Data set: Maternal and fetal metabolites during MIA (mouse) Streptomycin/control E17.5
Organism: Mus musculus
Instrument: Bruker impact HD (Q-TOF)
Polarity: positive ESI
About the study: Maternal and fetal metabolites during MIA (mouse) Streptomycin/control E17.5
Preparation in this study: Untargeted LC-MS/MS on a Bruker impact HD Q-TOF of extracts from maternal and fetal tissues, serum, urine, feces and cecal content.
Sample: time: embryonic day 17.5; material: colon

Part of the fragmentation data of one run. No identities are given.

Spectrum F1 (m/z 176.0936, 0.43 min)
(84.9577 165)
(102.0554 141)
(112.0242 122)
(112.0754 94)
(119.0054 146)
(126.9951 132)
(130.0498 75)
(130.0866 165)
(131.0045 122)
(132.1187 52)
(135.0361 99)
(138.9874 146)
(146.9947 122)
(149.1636 179)
(158.0003 108)
(158.0467 160)
(159.0776 245)
(160.0072 104)
(160.0754 420)
(161.0806 108)
(165.0052 71)
(176.0941 999)

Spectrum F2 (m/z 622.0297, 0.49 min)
(113.0378 51)
(159.0301 29)
(185.9525 32)
(204.0989 31)
(245.9372 31)
(246.9196 116)
(247.9330 80)
(253.0453 47)
(268.9215 46)
(274.9323 53)
(288.9310 29)
(291.9321 30)
(302.9617 30)
(331.9521 44)
(356.1019 33)
(382.9735 32)
(393.9693 91)
(457.9821 37)
(475.9912 55)
(477.9876 58)
(494.0072 35)
(622.0287 999)

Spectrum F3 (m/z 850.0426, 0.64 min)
(137.0455 114)
(236.9574 94)
(245.9358 119)
(299.9296 71)
(382.9736 74)
(399.8686 76)
(416.9939 63)
(432.0850 61)
(435.4285 86)
(514.1227 63)
(531.9935 61)
(552.0084 66)
(559.1407 66)
(608.0505 66)
(613.4538 68)
(675.9813 142)
(807.7952 66)
(807.8667 122)
(807.9980 999)
(808.7452 63)
(808.8581 66)
(809.0013 380)

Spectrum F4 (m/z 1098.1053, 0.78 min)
(160.0772 999)
(161.0799 119)
(177.1034 710)
(178.1095 82)
(291.0675 28)
(383.8590 22)
(922.0123 54)

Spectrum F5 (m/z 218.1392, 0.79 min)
(85.0306 209)
(138.0398 95)
(143.9973 75)
(144.0977 52)
(162.0734 46)
(172.0998 69)
(207.0193 91)
(218.1375 999)

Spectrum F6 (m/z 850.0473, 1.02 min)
(125.9881 60)
(172.1344 37)
(180.0576 49)
(193.9962 46)
(248.9191 58)
(259.1180 58)
(270.1460 44)
(287.0396 58)
(478.0790 55)
(484.2085 53)
(496.8386 42)
(533.1367 40)
(612.5545 49)
(633.1306 40)
(675.9640 49)
(693.9980 58)
(807.8391 70)
(808.0012 999)
(808.8892 40)
(809.0002 142)
(826.0716 40)
(850.0467 271)

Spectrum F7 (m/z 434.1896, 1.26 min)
(127.0407 28)
(130.0482 49)
(150.0035 39)
(159.0592 29)
(169.0977 90)
(179.0473 47)
(183.1118 70)
(201.0784 30)
(231.0428 30)
(235.0580 30)
(240.1811 49)
(253.1642 29)
(301.1780 33)
(321.0487 36)
(323.1552 129)
(331.2228 29)
(338.9292 29)
(349.1906 31)
(364.9364 29)
(392.1781 42)
(393.1797 32)
(434.1895 999)

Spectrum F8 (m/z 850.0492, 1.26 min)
(183.0453 59)
(210.0037 51)
(282.0356 59)
(288.9066 59)
(315.0163 49)
(317.9409 53)
(320.9114 53)
(321.1497 63)
(411.9328 53)
(434.1418 63)
(577.5161 77)
(583.9742 73)
(589.0148 77)
(620.3761 75)
(630.4208 59)
(675.9693 83)
(701.4315 55)
(807.9100 73)
(807.9965 999)
(808.9936 136)
(810.0024 79)
(850.0411 460)

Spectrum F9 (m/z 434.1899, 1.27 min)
(144.0119 30)
(162.0278 27)
(169.0991 71)
(183.1171 26)
(201.0463 23)
(201.0726 85)
(202.0514 35)
(203.0825 25)
(233.0595 38)
(254.1727 25)
(264.9136 23)
(266.1071 47)
(278.0949 28)
(289.1850 27)
(305.0802 53)
(308.0898 44)
(310.1004 29)
(329.1830 24)
(374.1663 31)
(375.1653 30)
(392.2025 26)
(434.1921 999)

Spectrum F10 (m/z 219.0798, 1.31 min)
(76.0384 87)
(99.0290 78)
(103.0794 152)
(116.0543 193)
(129.0183 78)
(142.0352 115)
(143.9875 115)
(154.9237 87)
(162.0088 143)
(172.1361 110)
(182.0851 143)
(184.0989 92)
(190.9635 87)
(195.0603 124)
(195.1056 92)
(202.0580 170)
(203.0302 60)
(212.9361 92)
(219.0804 999)

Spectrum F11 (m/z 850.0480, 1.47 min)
(318.9677 51)
(341.4076 45)
(358.0067 43)
(388.1880 59)
(451.9638 43)
(472.0600 59)
(564.9667 43)
(568.9706 49)
(589.4274 79)
(618.4294 49)
(653.8913 75)
(675.8869 65)
(675.9767 138)
(693.9721 83)
(703.8924 47)
(726.4393 67)
(731.9308 51)
(807.8993 128)
(808.0060 999)
(808.9919 73)
(809.0487 73)
(850.0487 320)

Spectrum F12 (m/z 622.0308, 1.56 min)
(154.9513 29)
(248.9810 34)
(287.9407 34)
(310.9934 25)
(316.9372 25)
(349.9725 33)
(352.9622 30)
(370.9354 26)
(372.9666 24)
(393.9598 41)
(406.4879 30)
(415.9720 40)
(427.4976 25)
(447.9505 34)
(475.9900 70)
(477.9858 33)
(512.9377 28)
(516.8798 27)
(518.1558 31)
(540.0131 106)
(558.0193 50)
(622.0312 999)

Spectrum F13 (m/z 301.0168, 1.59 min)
(107.0689 29)
(113.0989 45)
(129.0542 34)
(133.0653 31)
(168.9507 34)
(172.0230 34)
(173.1141 34)
(175.1169 37)
(185.0822 122)
(186.0928 316)
(197.0525 30)
(204.0422 124)
(206.0342 55)
(219.0039 41)
(220.9771 37)
(221.0595 999)
(222.0625 45)
(223.0582 303)
(248.0762 38)
(265.1507 34)
(299.0702 43)
(301.0147 323)

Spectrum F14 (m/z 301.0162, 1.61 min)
(76.0427 66)
(97.0325 57)
(128.9227 66)
(144.1048 55)
(185.0849 179)
(186.0934 784)
(189.0342 55)
(204.0398 119)
(219.0489 68)
(220.8758 74)
(221.0612 999)
(222.0634 215)
(223.0580 491)
(223.1084 70)
(225.0486 81)
(260.0322 79)
(260.9887 68)
(276.0813 55)
(280.0987 87)
(281.2517 74)
(282.0688 60)
(301.0173 408)

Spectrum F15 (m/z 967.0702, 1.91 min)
(164.9234 93)
(247.9341 78)
(268.9276 72)
(275.1148 57)
(299.9326 96)
(342.9098 83)
(412.0555 116)
(545.9846 96)
(586.9417 88)
(647.4949 78)
(677.9708 70)
(759.3384 60)
(789.9742 85)
(830.0146 60)
(873.0044 62)
(901.9937 60)
(921.8326 62)
(922.0034 999)
(922.7876 72)
(922.8848 72)
(923.0032 308)
(924.0392 96)

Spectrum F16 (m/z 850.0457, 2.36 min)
(357.0742 101)
(367.6783 99)
(385.1240 88)
(411.9465 112)
(419.0284 85)
(451.9590 131)
(563.3848 167)
(639.5278 85)
(655.9951 88)
(662.0526 85)
(675.9853 118)
(676.9837 93)
(701.5410 88)
(717.5067 82)
(748.1002 107)
(799.1338 88)
(807.9029 88)
(807.9996 999)
(809.0054 203)
(809.0551 104)
(810.0084 126)
(850.0459 274)

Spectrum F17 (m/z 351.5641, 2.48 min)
(84.0452 212)
(86.1010 379)
(87.0535 212)
(141.0235 197)
(154.0509 356)
(171.1151 227)
(181.0617 999)
(199.0311 310)
(210.0300 333)
(215.0432 212)
(248.1360 303)
(251.0560 212)
(256.1011 212)
(257.0786 394)
(273.0972 220)
(275.0721 288)
(287.0476 363)
(323.0613 204)
(335.2202 235)
(340.2014 235)
(343.0542 379)
(344.8304 227)

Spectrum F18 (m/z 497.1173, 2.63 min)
(101.0730 124)
(114.0387 109)
(130.0523 127)
(136.0632 984)
(137.0657 109)
(138.1347 134)
(177.0354 113)
(238.1202 149)
(274.0878 174)
(348.0737 138)
(351.9660 156)
(381.1937 174)
(408.3994 116)
(421.2242 124)
(428.0408 883)
(429.0483 131)
(437.1453 280)
(438.1550 113)
(464.1491 138)
(491.5427 134)
(494.2360 211)
(497.1159 999)

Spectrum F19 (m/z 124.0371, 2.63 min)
(80.0524 410)
(124.0406 999)

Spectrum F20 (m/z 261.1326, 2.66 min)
(76.0311 46)
(84.0473 56)
(87.0475 58)
(87.1020 50)
(102.0921 50)
(107.0523 35)
(149.0294 40)
(159.0984 33)
(163.0309 44)
(170.0644 44)
(178.0887 50)
(185.0249 48)
(197.1236 52)
(209.0320 46)
(214.0453 50)
(214.1004 38)
(215.7620 46)
(228.0223 52)
(239.1460 36)
(241.0923 52)
(243.0457 52)
(261.1314 999)

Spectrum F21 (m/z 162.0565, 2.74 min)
(116.0434 87)
(144.0486 91)
(145.0912 214)
(153.0318 123)
(162.0553 999)

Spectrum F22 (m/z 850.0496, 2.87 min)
(153.9858 113)
(248.0531 69)
(275.9337 72)
(295.1064 74)
(298.8895 95)
(345.2284 72)
(363.0702 74)
(411.9336 72)
(431.9400 182)
(519.3028 74)
(543.9646 95)
(559.4539 90)
(589.0200 77)
(639.5828 85)
(659.2113 77)
(664.3174 82)
(675.9869 123)
(780.7844 87)
(788.4769 80)
(807.9943 999)
(808.9995 211)
(850.0459 724)

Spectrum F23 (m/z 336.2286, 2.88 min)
(82.0582 52)
(103.0432 30)
(133.0601 26)
(140.0134 32)
(143.0264 24)
(171.1531 25)
(188.0717 25)
(206.1176 546)
(207.1233 53)
(211.0717 27)
(219.0818 28)
(239.0508 30)
(241.0371 26)
(250.9884 37)
(262.0208 46)
(271.0424 34)
(287.0209 34)
(292.0002 25)
(304.0135 26)
(317.3058 24)
(326.1912 67)
(336.2286 999)

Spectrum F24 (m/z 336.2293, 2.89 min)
(89.0615 31)
(107.0523 51)
(120.0789 25)
(134.0594 21)
(149.0145 21)
(149.0574 22)
(173.0875 22)
(205.7726 40)
(206.1180 414)
(207.1219 45)
(213.1330 21)
(216.0360 24)
(219.0200 26)
(240.0988 26)
(256.1708 24)
(259.1038 30)
(264.9975 25)
(269.0911 24)
(287.1325 26)
(333.8310 21)
(334.1788 28)
(336.2297 999)

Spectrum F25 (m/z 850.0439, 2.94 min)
(146.0522 65)
(260.9984 54)
(363.1018 67)
(440.4441 111)
(451.9511 56)
(523.9598 131)
(543.9676 90)
(593.4634 81)
(609.3737 56)
(635.9586 92)
(656.0765 92)
(676.9780 88)
(743.4605 71)
(743.9135 69)
(751.1976 65)
(807.9198 79)
(808.0001 999)
(808.9942 96)
(809.9987 127)
(810.0415 65)
(846.3024 58)
(850.0483 325)

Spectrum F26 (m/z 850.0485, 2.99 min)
(136.0607 70)
(266.9317 60)
(349.0693 60)
(375.1349 64)
(417.0844 91)
(451.9502 60)
(475.5271 62)
(476.7680 60)
(494.9244 62)
(543.8893 66)
(568.7505 64)
(675.9857 111)
(679.1917 97)
(683.5466 66)
(726.9759 64)
(728.4947 76)
(752.8694 70)
(789.9957 68)
(807.9984 999)
(809.0005 185)
(813.7657 62)
(850.0421 284)

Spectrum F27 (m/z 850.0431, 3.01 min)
(135.0022 55)
(135.0210 57)
(144.0741 68)
(175.9939 87)
(181.0510 57)
(189.0819 51)
(246.9215 91)
(340.9214 72)
(350.0223 55)
(448.7044 62)
(455.2631 55)
(512.3231 64)
(543.9829 77)
(611.0045 68)
(620.0067 55)
(660.0394 68)
(666.5654 64)
(695.9932 113)
(720.4999 104)
(808.0018 999)
(808.9996 134)
(850.0436 227)

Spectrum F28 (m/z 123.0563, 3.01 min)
(80.0553 47)
(96.0469 23)
(97.0279 37)
(105.0356 41)
(111.0399 40)
(123.0562 999)

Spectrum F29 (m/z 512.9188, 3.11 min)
(101.0678 216)
(136.0768 290)
(181.0596 163)
(183.0762 151)
(188.1049 155)
(216.0951 330)
(237.1389 228)
(257.1309 233)
(328.1419 196)
(345.1723 179)
(385.1390 228)
(397.1926 171)
(404.2097 155)
(458.0726 163)
(468.2195 171)
(470.2312 624)
(470.5652 175)
(493.9182 273)
(506.9135 432)
(507.2470 400)
(507.5041 188)
(512.9155 999)

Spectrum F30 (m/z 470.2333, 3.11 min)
(101.0702 213)
(104.0524 262)
(113.0708 306)
(129.0676 511)
(136.0747 271)
(181.0603 293)
(185.0941 231)
(193.0988 258)
(200.1068 235)
(216.0994 790)
(304.1346 195)
(309.1275 209)
(415.1944 240)
(421.8620 244)
(427.8849 369)
(428.2073 284)
(458.5623 253)
(464.2232 462)
(464.5570 528)
(464.8848 475)
(467.2741 195)
(470.2291 999)

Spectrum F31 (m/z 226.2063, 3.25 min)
(81.9310 78)
(96.0490 75)
(123.1160 142)
(140.1444 164)
(152.9962 71)
(184.9876 60)
(210.0747 86)
(211.1806 302)
(212.1825 97)
(218.1862 123)
(226.2044 999)

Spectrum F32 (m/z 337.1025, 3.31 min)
(86.0908 157)
(101.0697 142)
(112.0897 166)
(120.0825 999)
(125.0959 142)
(129.1026 196)
(144.0833 147)
(166.0854 367)
(167.0974 142)
(169.1345 201)
(173.1284 392)
(197.1256 147)
(239.1460 475)
(244.1733 176)
(250.1474 299)
(256.1379 206)
(287.1412 157)
(312.7802 294)
(320.6685 162)
(321.2097 147)
(333.1573 147)
(337.0978 598)

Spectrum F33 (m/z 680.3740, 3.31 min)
(76.0913 81)
(86.0968 81)
(129.1012 81)
(173.1331 133)
(184.1192 59)
(195.1010 62)
(223.0706 55)
(227.1060 88)
(274.1425 86)
(462.0961 57)
(465.2451 70)
(475.1449 60)
(507.0892 55)
(532.6490 86)
(568.5869 63)
(568.9750 59)
(636.3541 116)
(640.9172 70)
(676.9841 57)
(677.3619 135)
(678.2700 63)
(680.3800 999)

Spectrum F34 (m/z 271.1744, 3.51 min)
(84.0813 133)
(107.0492 213)
(107.0693 77)
(108.0560 89)
(112.1069 111)
(137.0469 89)
(150.0654 219)
(155.1183 185)
(165.0914 290)
(169.0636 94)
(170.0872 86)
(191.0714 999)
(192.0751 199)
(206.1214 282)
(216.1143 77)
(229.2003 116)
(235.1212 105)
(242.1487 116)
(248.1219 102)
(252.0671 89)
(254.0549 80)
(271.1706 221)

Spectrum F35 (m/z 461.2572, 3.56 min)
(86.0975 254)
(110.0732 110)
(112.0808 106)
(129.1028 102)
(130.0516 100)
(136.0738 126)
(159.0907 106)
(175.1203 140)
(199.0730 94)
(220.1316 96)
(276.2098 96)
(288.2105 90)
(316.7898 104)
(327.0786 90)
(414.2404 100)
(440.9502 104)
(449.5374 98)
(457.2469 96)
(458.7447 92)
(458.8882 98)
(459.2679 167)
(461.2536 999)

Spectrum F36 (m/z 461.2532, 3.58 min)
(86.1001 296)
(123.0502 177)
(130.0658 304)
(130.0881 177)
(136.0744 201)
(185.0914 148)
(206.1189 440)
(220.1206 210)
(237.1405 337)
(241.0440 181)
(244.1318 275)
(254.1564 177)
(271.1734 185)
(282.0422 156)
(308.0866 201)
(406.4643 160)
(440.2372 164)
(458.2602 518)
(459.2656 271)
(459.3999 160)
(459.7495 173)
(461.2517 999)

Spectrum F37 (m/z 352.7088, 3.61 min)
(84.0469 223)
(84.0841 183)
(136.0776 999)
(140.0828 205)
(158.0902 234)
(189.0550 377)
(189.1099 211)
(190.0260 205)
(230.1510 377)
(235.1393 468)
(236.0941 377)
(236.1473 211)
(241.0165 257)
(251.1689 194)
(255.1441 211)
(263.1386 285)
(272.1667 211)
(291.1558 194)
(299.0763 194)
(342.2069 177)
(351.1792 183)
(352.7085 297)

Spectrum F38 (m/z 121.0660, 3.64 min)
(120.7804 38)
(120.8525 72)
(121.0653 999)

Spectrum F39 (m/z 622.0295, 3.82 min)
(84.0797 34)
(129.1041 119)
(185.0872 45)
(187.1039 34)
(199.1088 40)
(212.1034 43)
(212.1619 34)
(233.1292 35)
(235.0988 46)
(247.9382 52)
(248.9218 36)
(277.1185 35)
(285.0239 55)
(290.9245 61)
(329.9612 39)
(348.1986 41)
(393.9798 40)
(540.0042 75)
(541.3446 58)
(614.6351 46)
(618.8627 38)
(622.0297 999)

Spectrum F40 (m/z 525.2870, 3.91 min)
(86.0965 53)
(116.0718 24)
(120.0796 55)
(147.0858 46)
(150.1182 25)
(159.1143 22)
(173.1445 38)
(180.1077 22)
(187.0967 24)
(213.1175 44)
(248.0830 22)
(265.1266 23)
(273.1465 25)
(394.7689 22)
(404.9919 27)
(433.2076 31)
(442.1590 23)
(450.0392 27)
(457.5298 27)
(507.9907 25)
(523.2219 28)
(525.2881 999)

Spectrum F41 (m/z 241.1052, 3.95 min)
(83.0534 709)
(94.0978 451)
(112.0297 709)
(131.0163 838)
(149.0112 870)
(159.1236 741)
(172.0914 935)
(173.0856 774)
(180.0804 709)
(183.1221 967)
(191.8973 483)
(194.0802 999)
(218.9751 483)
(223.0873 806)
(225.0288 677)
(237.0287 516)

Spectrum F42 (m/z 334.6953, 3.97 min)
(86.0981 999)
(110.0724 176)
(129.1001 173)
(143.0844 650)
(145.0806 104)
(183.1144 122)
(191.0835 236)
(205.0623 110)
(213.0851 242)
(219.0782 137)
(223.1447 110)
(233.1476 116)
(239.9838 98)
(264.8415 289)
(265.1807 98)
(279.1491 98)
(286.1754 158)
(291.1549 110)
(301.1907 131)
(331.2177 152)
(333.1497 152)
(334.6947 218)

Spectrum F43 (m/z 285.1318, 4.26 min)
(79.0538 36)
(83.0785 68)
(113.0766 46)
(113.1314 49)
(116.0718 35)
(123.0829 44)
(132.0803 44)
(137.0617 41)
(149.0157 44)
(151.0002 36)
(184.0979 32)
(193.1028 35)
(216.9451 33)
(235.0240 33)
(238.1474 36)
(245.0023 33)
(251.9960 40)
(255.9948 44)
(269.8116 48)
(277.8138 36)
(283.2591 43)
(285.1319 999)

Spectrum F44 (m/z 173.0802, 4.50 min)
(101.0175 117)
(108.9894 74)
(125.9848 50)
(128.0705 70)
(130.0593 77)
(132.0038 74)
(144.0003 104)
(146.9648 84)
(147.0337 60)
(149.9430 60)
(150.0144 321)
(150.9892 60)
(151.9398 84)
(161.0658 87)
(171.0482 97)
(173.0807 999)

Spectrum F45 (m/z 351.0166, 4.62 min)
(83.0480 51)
(86.0991 64)
(134.9760 48)
(147.1094 51)
(151.0424 48)
(151.0810 48)
(205.2541 61)
(251.1707 51)
(270.0567 56)
(271.0050 77)
(271.0619 999)
(272.0679 99)
(283.0675 44)
(299.1751 54)
(305.0137 48)
(305.1307 49)
(317.1794 80)
(326.1924 46)
(330.1478 44)
(347.0977 79)
(349.1881 51)
(351.0194 519)

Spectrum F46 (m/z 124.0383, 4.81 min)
(83.0601 71)
(115.0323 109)
(124.0398 999)

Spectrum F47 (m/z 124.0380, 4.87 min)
(80.0521 140)
(84.9613 148)
(99.0235 273)
(120.1516 109)
(124.0399 999)

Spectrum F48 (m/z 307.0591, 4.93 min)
(75.9926 81)
(84.0835 81)
(120.0828 100)
(147.0859 112)
(148.0618 154)
(149.0861 127)
(176.9989 112)
(180.1069 85)
(201.0451 177)
(206.1584 81)
(212.9240 96)
(213.1436 100)
(224.9426 100)
(231.1339 93)
(237.1563 96)
(247.0706 81)
(265.1599 89)
(267.1141 112)
(270.1467 96)
(288.1286 96)
(305.1261 85)
(307.0577 999)

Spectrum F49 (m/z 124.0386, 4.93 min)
(78.0325 319)
(79.0555 74)
(80.0485 135)
(124.0405 999)

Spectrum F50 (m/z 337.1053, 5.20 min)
(151.0968 68)
(181.1090 59)
(182.1276 62)
(204.9979 44)
(229.0737 68)
(236.1474 121)
(262.0070 81)
(262.8775 56)
(262.9153 68)
(275.2143 72)
(275.9198 56)
(289.2233 62)
(299.2531 50)
(316.2096 65)
(317.3106 68)
(320.1334 50)
(326.1507 72)
(327.0844 65)
(331.2041 50)
(335.2308 59)
(337.1043 999)

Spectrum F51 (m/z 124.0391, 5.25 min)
(115.0078 90)
(124.0395 999)

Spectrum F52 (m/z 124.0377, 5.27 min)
(80.0496 220)
(100.0323 458)
(113.9621 183)
(124.0368 999)

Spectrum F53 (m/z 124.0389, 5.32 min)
(109.0324 444)
(124.0392 999)

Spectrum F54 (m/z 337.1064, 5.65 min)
(123.1157 103)
(136.9907 72)
(139.0801 69)
(161.0803 75)
(171.1195 81)
(187.1162 69)
(195.1256 78)
(200.0738 72)
(205.1230 94)
(221.0344 116)
(245.1632 63)
(248.0687 60)
(248.1323 81)
(249.2014 75)
(257.1537 135)
(261.0067 88)
(279.2299 81)
(290.8565 66)
(320.2130 60)
(322.1607 66)
(330.9521 78)
(337.1078 999)

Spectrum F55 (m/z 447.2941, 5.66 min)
(96.0527 31)
(134.0970 39)
(157.9991 32)
(169.1049 31)
(186.0800 31)
(215.1512 36)
(258.0754 27)
(261.1615 29)
(273.2147 34)
(291.1848 26)
(302.1081 43)
(317.1648 45)
(321.0956 27)
(324.9044 34)
(331.2122 27)
(356.0774 43)
(371.2623 46)
(430.2633 63)
(444.3453 44)
(445.1834 39)
(445.3328 31)
(447.2917 999)

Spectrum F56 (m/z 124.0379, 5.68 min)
(80.0461 88)
(84.9614 116)
(124.0408 999)

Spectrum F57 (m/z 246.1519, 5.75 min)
(81.0759 119)
(95.0863 69)
(125.1348 97)
(137.0697 130)
(142.1663 115)
(157.1080 83)
(175.0027 72)
(200.1401 69)
(201.9644 101)
(216.7950 50)
(224.1302 108)
(227.2049 126)
(229.1292 343)
(246.1515 999)

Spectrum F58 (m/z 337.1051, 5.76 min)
(142.0294 61)
(143.0901 95)
(149.0036 95)
(149.1255 74)
(195.1236 67)
(232.8654 55)
(233.1555 89)
(247.0179 64)
(249.0112 80)
(257.0166 77)
(275.2018 86)
(279.1550 89)
(291.1167 52)
(294.9597 80)
(303.3780 67)
(304.1336 58)
(317.2046 132)
(330.1463 67)
(331.2148 70)
(335.1768 46)
(335.2255 325)
(337.1031 999)

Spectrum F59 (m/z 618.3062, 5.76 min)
(86.0983 261)
(151.9739 152)
(155.1069 417)
(173.1163 547)
(179.0519 174)
(211.1354 630)
(242.2000 156)
(293.2143 278)
(295.2211 235)
(308.0932 999)
(309.0848 274)
(311.2227 291)
(311.9578 204)
(312.2242 221)
(344.9940 156)
(393.9800 217)
(413.9780 165)
(496.9851 156)
(527.2026 282)
(540.0171 308)
(614.3584 169)
(618.3045 287)

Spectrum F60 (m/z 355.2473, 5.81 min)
(99.1137 54)
(103.0374 59)
(131.0916 69)
(135.0076 89)
(137.1408 135)
(176.0137 66)
(181.0837 69)
(183.0197 79)
(221.0750 54)
(226.8252 54)
(227.0441 64)
(243.1006 54)
(253.1651 61)
(266.9740 94)
(308.2150 61)
(309.9953 64)
(318.9939 82)
(323.2172 69)
(331.2975 61)
(353.0989 89)
(353.2299 999)
(355.2464 446)
